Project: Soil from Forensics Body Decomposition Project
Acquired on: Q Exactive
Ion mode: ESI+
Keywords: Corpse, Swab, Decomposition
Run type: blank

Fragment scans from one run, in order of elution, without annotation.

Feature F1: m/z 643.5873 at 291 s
ProductMz,Intensity (%)
89.060,4
133.087,2
137.010,2
140.070,4
153.003,13
155.019,22
156.022,2
157.000,2
171.014,100
172.017,10
172.996,2
173.013,4
391.305,17
392.308,6
393.312,1
407.300,4
447.349,1
643.586,15

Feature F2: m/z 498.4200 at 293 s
ProductMz,Intensity (%)
137.008,2
153.005,15
154.006,1
155.019,21
156.021,2
156.998,2
171.014,100
172.016,12
172.995,1
173.014,4
221.102,3
223.118,4
239.113,17
240.114,4
391.305,8
392.315,4
407.308,1
447.347,2
475.400,17
476.402,7
477.399,2

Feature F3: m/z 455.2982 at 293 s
ProductMz,Intensity (%)
81.071,1
95.087,1
101.061,1
105.035,1
109.103,1
153.005,2
155.019,3
171.014,14
173.008,2
175.001,8
193.015,1
239.117,2
369.254,1
387.265,1
391.311,1
409.298,1
411.286,2
413.274,2
414.273,1
415.259,1
434.304,5
437.293,1
455.298,100

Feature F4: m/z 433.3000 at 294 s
ProductMz,Intensity (%)
89.060,5
95.016,5
157.000,7
167.055,6
172.995,14
173.008,5
173.995,4
175.001,39
193.015,6
197.012,18
198.018,4
198.991,12
213.006,37
214.010,6
214.985,39
215.989,7
229.001,100
230.001,21
230.983,6
231.001,5
231.020,4
232.996,24
234.000,4
247.012,39
248.012,8
248.994,10
267.090,21
268.096,5
281.105,19
282.107,6
283.089,13
297.100,11
299.085,9
327.276,3
411.287,13
433.298,59

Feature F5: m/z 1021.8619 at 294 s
ProductMz,Intensity (%)
296.298,1
332.323,2
353.326,1
389.402,1
428.005,2
1021.861,100

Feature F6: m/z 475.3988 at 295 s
ProductMz,Intensity (%)
87.045,1
89.061,9
95.087,1
107.050,1
121.102,1
133.088,6
137.010,1
153.006,15
155.021,18
156.021,2
171.014,100
172.017,11
172.996,2
173.013,7
174.956,1
192.964,10
193.967,1
205.003,2
221.105,3
223.121,5
229.005,5
230.005,2
233.034,1
239.113,14
240.118,3
254.967,1
391.306,8
392.314,3
407.305,1
429.250,11
430.261,4
434.300,6
435.310,3
447.355,3
459.281,1
475.398,16

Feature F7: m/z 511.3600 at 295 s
ProductMz,Intensity (%)
87.045,1
89.060,8
133.088,4
166.946,7
176.931,1
177.115,1
183.913,1
184.957,9
186.937,1
194.941,75
195.945,4
200.240,2
205.971,1
209.931,3
212.951,51
213.955,4
215.962,1
217.957,90
218.958,7
219.988,4
227.942,4
234.004,4
235.967,20
236.972,1
248.019,3
254.965,1
258.960,1
262.035,1
415.199,2
433.213,3
436.266,1
448.238,1
511.361,100

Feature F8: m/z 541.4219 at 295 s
ProductMz,Intensity (%)
89.060,4
133.088,2
153.140,2
171.016,3
197.081,4
211.126,23
212.128,3
225.045,1
225.065,2
242.947,2
287.115,2
299.065,2
300.067,2
301.066,4
302.065,2
321.327,5
379.313,21
380.316,7
455.308,2
523.335,5
523.411,100
524.337,3
524.413,50
525.341,2
525.412,13

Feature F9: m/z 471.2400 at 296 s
ProductMz,Intensity (%)
83.086,4
97.103,3
109.102,2
125.022,3
153.005,12
155.021,16
166.946,13
169.037,2
170.993,3
171.014,100
172.017,11
173.012,3
182.993,3
183.913,1
184.956,13
194.941,78
194.993,3
195.944,8
202.969,3
209.930,1
212.951,52
213.956,5
217.957,50
218.958,5
219.989,4
221.102,5
227.942,5
234.005,4
235.967,13
239.113,28
240.114,5
379.317,2
380.324,3
433.211,2
447.281,4
447.356,3

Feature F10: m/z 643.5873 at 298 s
ProductMz,Intensity (%)
89.060,3
133.086,1
137.009,2
140.068,5
153.003,13
154.003,1
155.019,21
156.018,2
156.998,2
171.014,100
172.014,11
172.993,2
173.011,3
389.291,1
391.305,17
392.308,6
393.306,2
407.300,3
447.347,2
643.587,14

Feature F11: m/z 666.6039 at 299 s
ProductMz,Intensity (%)
91.058,3
137.008,2
153.003,11
154.003,1
155.019,21
156.018,2
156.998,2
167.055,1
171.014,100
172.014,11
172.993,2
173.011,3
270.316,4
359.028,3
391.305,17
392.308,6
393.306,2
407.300,3
408.304,1
447.346,2
643.587,12
644.590,8
645.590,2

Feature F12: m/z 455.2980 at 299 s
ProductMz,Intensity (%)
153.003,2
155.021,2
171.014,12
173.008,1
175.001,4
193.015,1
221.105,1
239.113,1
411.296,1
413.266,1
434.303,2
437.294,1
455.298,100

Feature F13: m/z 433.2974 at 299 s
ProductMz,Intensity (%)
95.016,5
156.999,6
167.055,4
172.993,11
175.001,20
197.011,18
198.012,4
198.991,13
213.006,32
214.006,5
214.986,38
215.986,8
217.001,3
229.001,100
230.001,21
230.980,6
230.999,5
231.019,4
232.996,22
233.996,4
247.012,39
248.012,7
248.989,9
267.090,17
268.090,5
281.105,19
282.106,5
283.083,14
284.086,4
297.100,12
299.078,7
325.256,3
351.183,4
409.280,3
411.286,4
433.298,53

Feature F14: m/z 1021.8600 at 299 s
ProductMz,Intensity (%)
130.003,1
184.031,1
288.880,1
611.150,1
743.731,1
1021.861,100

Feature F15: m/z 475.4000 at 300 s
ProductMz,Intensity (%)
89.060,6
133.086,4
137.009,2
153.003,13
154.004,2
155.019,19
156.019,2
171.014,100
172.014,12
172.994,1
173.011,5
192.964,2
214.986,1
221.102,3
223.118,5
229.001,3
230.002,1
230.999,1
239.113,17
240.113,5
241.111,2
256.960,2
269.978,2
391.305,8
392.307,3
407.301,2
429.251,5
430.254,2
433.298,1
434.300,4
435.301,3
447.347,2
475.399,20

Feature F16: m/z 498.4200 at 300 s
ProductMz,Intensity (%)
137.008,3
153.003,15
154.003,2
155.019,20
156.018,2
156.998,2
171.014,100
172.014,11
172.993,1
173.011,4
221.102,3
223.118,4
239.113,18
240.114,3
391.306,7
392.307,3
407.300,1
447.348,2
475.399,14
476.402,7
477.400,2

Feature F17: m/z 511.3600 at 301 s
ProductMz,Intensity (%)
85.102,1
89.060,4
95.087,1
133.088,2
166.946,4
171.016,1
176.932,1
177.113,1
184.959,4
186.937,1
194.941,36
195.944,2
200.239,1
202.969,1
205.972,1
209.930,1
212.951,22
213.956,2
217.928,1
217.956,34
218.958,2
219.988,2
227.941,2
234.004,2
235.967,9
236.971,1
237.998,1
248.019,1
254.962,2
258.962,1
283.178,1
415.205,1
433.212,1
495.391,1
511.361,100

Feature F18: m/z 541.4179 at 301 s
ProductMz,Intensity (%)
89.060,2
95.086,1
153.138,3
171.014,3
197.081,3
211.126,23
212.129,3
287.115,2
300.065,1
301.065,2
302.065,1
321.326,5
379.314,23
380.316,8
381.321,1
455.297,2
523.411,100
524.299,1
524.338,2
524.413,53
525.342,1
525.411,15

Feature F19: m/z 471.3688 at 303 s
ProductMz,Intensity (%)
83.086,3
89.060,2
95.086,1
97.102,3
111.117,1
125.021,5
153.003,13
155.019,16
156.019,2
166.946,7
169.034,4
171.014,100
172.014,11
172.993,2
173.011,5
184.956,8
194.941,37
195.941,3
212.951,25
213.951,2
217.957,24
218.957,3
219.985,1
221.102,6
227.938,2
235.966,6
239.113,28
240.114,6
380.315,2
381.313,2
383.240,1
389.289,3
405.283,1
447.348,2
452.357,2
453.355,3

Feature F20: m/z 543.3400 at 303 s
ProductMz,Intensity (%)
89.061,3
95.087,2
125.022,2
133.087,3
171.017,6
188.032,7
197.083,3
201.040,2
211.126,15
212.132,12
213.125,3
215.056,3
229.005,5
244.927,6
262.938,7
267.939,9
271.119,4
285.134,3
285.953,5
287.110,9
322.331,4
357.194,2
373.187,2
379.314,11
380.316,17
381.316,9
441.294,2
455.301,13
456.306,3
463.208,2
524.336,5
524.413,100
525.342,11
525.411,85
526.344,5
526.413,26

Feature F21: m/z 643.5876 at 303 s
ProductMz,Intensity (%)
89.060,2
133.086,1
137.008,2
140.068,6
153.003,15
154.003,1
155.019,21
156.019,2
156.998,2
171.014,100
172.014,11
172.993,1
173.011,4
389.291,1
391.306,17
392.308,6
393.304,1
407.301,3
408.303,1
447.346,2
625.577,1
643.587,14

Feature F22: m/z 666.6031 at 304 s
ProductMz,Intensity (%)
91.058,2
137.008,2
153.003,11
154.003,1
155.019,22
156.019,2
156.998,2
171.014,100
172.014,11
172.993,2
173.011,3
270.315,1
359.028,2
391.305,15
392.308,6
393.306,1
407.300,3
447.347,2
643.587,10
644.589,7
645.590,2

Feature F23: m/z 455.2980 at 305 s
ProductMz,Intensity (%)
153.003,2
155.019,2
171.014,12
175.001,2
239.113,2
391.312,1
411.290,1
413.265,1
414.271,1
434.303,1
437.288,1
455.298,100

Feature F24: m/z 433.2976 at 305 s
ProductMz,Intensity (%)
95.016,4
156.999,5
167.055,4
172.993,10
175.002,11
197.012,16
198.012,4
198.991,10
200.237,3
213.006,30
214.006,6
214.986,39
215.986,7
229.001,100
230.001,20
230.980,7
230.999,6
232.996,22
233.996,4
247.012,34
248.012,7
248.990,9
267.090,17
268.091,4
281.105,20
282.107,5
283.083,14
284.085,4
297.100,10
298.102,3
299.078,7
300.080,3
317.090,3
351.183,4
411.288,3
433.298,49

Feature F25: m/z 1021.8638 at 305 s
ProductMz,Intensity (%)
249.777,1
437.467,1
449.372,1
1021.861,100

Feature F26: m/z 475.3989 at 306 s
ProductMz,Intensity (%)
89.060,5
95.086,1
133.086,3
137.009,2
153.003,13
154.003,2
155.019,18
156.019,2
171.014,100
172.014,13
172.993,1
173.011,6
192.965,1
213.006,2
221.102,3
223.118,5
227.022,1
229.001,4
230.002,2
230.998,2
239.113,21
240.114,4
241.111,1
247.012,2
255.964,1
391.305,9
392.308,3
407.302,2
429.251,2
430.253,1
433.294,2
434.300,3
435.297,2
447.348,3
457.393,1
475.399,22

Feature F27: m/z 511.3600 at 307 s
ProductMz,Intensity (%)
85.102,1
89.060,4
133.086,2
166.946,2
171.016,1
177.115,1
184.956,2
194.941,15
195.944,1
200.240,1
212.951,11
213.955,1
217.956,16
218.961,1
219.989,1
227.942,1
234.003,1
235.967,4
240.951,1
248.019,1
254.966,1
258.961,1
415.200,1
495.387,1
511.361,100

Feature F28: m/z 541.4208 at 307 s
ProductMz,Intensity (%)
89.060,2
153.139,3
171.014,4
197.084,1
211.126,22
212.128,3
287.110,3
321.326,5
322.335,1
379.244,1
379.313,23
380.316,9
381.312,1
455.299,3
523.411,100
524.413,51
525.343,2
525.411,14

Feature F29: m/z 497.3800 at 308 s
ProductMz,Intensity (%)
137.008,2
153.003,15
154.003,1
155.019,20
156.018,1
156.998,1
171.014,100
172.014,6
172.993,1
221.102,3
223.118,5
239.113,19
240.114,2
391.305,9
392.307,2
407.300,2
447.346,1
475.399,18
476.402,6
497.382,9

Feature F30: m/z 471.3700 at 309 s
ProductMz,Intensity (%)
83.086,4
95.086,1
97.102,2
105.034,2
125.021,6
153.003,12
154.002,2
155.019,15
156.018,1
166.946,3
169.035,4
171.014,100
172.014,10
172.993,2
173.011,4
184.956,3
194.941,19
195.941,2
212.951,14
213.952,1
217.956,10
218.958,2
221.102,6
227.939,1
235.967,3
239.113,28
240.114,5
241.112,1
380.317,3
381.316,1
389.290,3
405.287,1
447.347,2
452.356,1
453.355,3
471.374,14

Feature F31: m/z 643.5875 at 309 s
ProductMz,Intensity (%)
89.060,2
137.008,2
140.068,6
153.003,14
154.003,1
155.019,21
156.019,2
156.998,2
171.014,100
172.014,11
172.993,2
173.011,4
389.290,2
391.305,22
392.308,8
393.305,2
407.301,4
408.302,2
447.347,2
625.572,1
643.587,20

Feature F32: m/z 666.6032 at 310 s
ProductMz,Intensity (%)
137.008,2
153.003,13
154.003,1
155.019,22
156.019,2
156.998,2
171.014,100
172.013,11
172.993,2
173.011,3
391.305,16
392.307,6
393.305,1
407.300,3
408.302,1
447.346,1
643.587,10
644.589,7
645.589,2

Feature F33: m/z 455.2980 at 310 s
ProductMz,Intensity (%)
153.003,2
155.019,3
171.014,12
175.001,1
239.113,1
391.307,1
434.304,1
437.287,1
455.298,100

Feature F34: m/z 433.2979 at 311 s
ProductMz,Intensity (%)
95.016,3
113.999,6
156.999,4
167.055,4
172.993,8
175.002,5
197.012,19
198.012,4
198.991,11
200.237,3
213.006,32
214.006,5
214.986,40
215.986,8
216.983,3
229.001,100
230.001,20
230.980,7
230.999,6
232.996,24
233.996,4
247.012,34
248.012,7
248.990,9
267.090,17
268.090,4
281.105,18
282.106,5
283.083,12
284.085,3
297.100,11
298.101,3
299.078,8
300.080,3
351.184,3
433.298,51

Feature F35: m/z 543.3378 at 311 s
ProductMz,Intensity (%)
125.022,4
153.140,3
171.016,4
188.029,6
201.040,4
202.048,4
211.126,18
212.128,10
213.128,3
215.053,6
215.129,6
229.005,5
229.072,3
244.927,3
255.232,9
267.944,4
271.120,5
285.136,5
287.110,14
288.116,3
315.147,3
321.331,4
357.194,3
371.211,3
379.312,12
380.316,19
381.316,10
441.287,5
455.300,14
456.301,6
524.336,5
524.413,100
525.342,13
525.411,78
526.347,3
526.413,26

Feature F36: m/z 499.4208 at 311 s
ProductMz,Intensity (%)
137.008,3
153.003,16
154.003,3
155.019,21
156.018,5
156.998,2
157.016,3
171.014,100
172.014,23
173.010,15
221.102,3
222.104,1
223.118,4
224.119,2
239.113,15
240.114,6
241.110,3
307.211,1
339.228,2
391.305,5
392.308,5
393.305,2
408.303,1
447.347,2
475.399,8
476.402,12
477.400,5

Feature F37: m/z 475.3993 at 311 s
ProductMz,Intensity (%)
89.060,4
133.086,2
137.008,2
153.003,12
154.003,1
155.019,23
156.019,3
156.999,2
157.016,1
171.014,100
172.014,13
172.993,2
173.011,5
214.986,1
221.102,3
223.118,4
229.002,4
230.002,2
230.999,1
239.113,17
240.114,4
241.111,1
247.011,1
391.306,7
392.309,2
407.300,2
433.298,2
434.299,3
435.298,2
447.348,3
475.400,19

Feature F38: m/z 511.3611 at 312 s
ProductMz,Intensity (%)
85.103,1
89.060,3
133.086,2
171.014,1
184.956,1
194.941,6
200.240,1
212.951,4
217.956,6
235.971,2
240.950,1
254.967,1
258.957,1
511.361,100

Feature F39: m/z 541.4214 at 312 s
ProductMz,Intensity (%)
89.060,1
153.138,3
171.014,4
188.032,1
211.098,1
211.126,25
212.128,4
215.056,1
287.110,3
321.326,5
322.335,1
379.269,1
379.313,24
380.316,8
381.315,1
455.300,4
523.411,100
524.413,53
525.342,2
525.422,14

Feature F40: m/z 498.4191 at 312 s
ProductMz,Intensity (%)
137.008,2
153.003,16
154.003,2
155.019,20
156.018,2
156.998,1
171.014,100
172.013,12
172.993,1
173.011,4
221.102,4
223.118,5
239.113,18
240.114,4
391.305,8
392.307,3
407.300,2
447.346,1
475.399,16
476.402,8
477.400,2
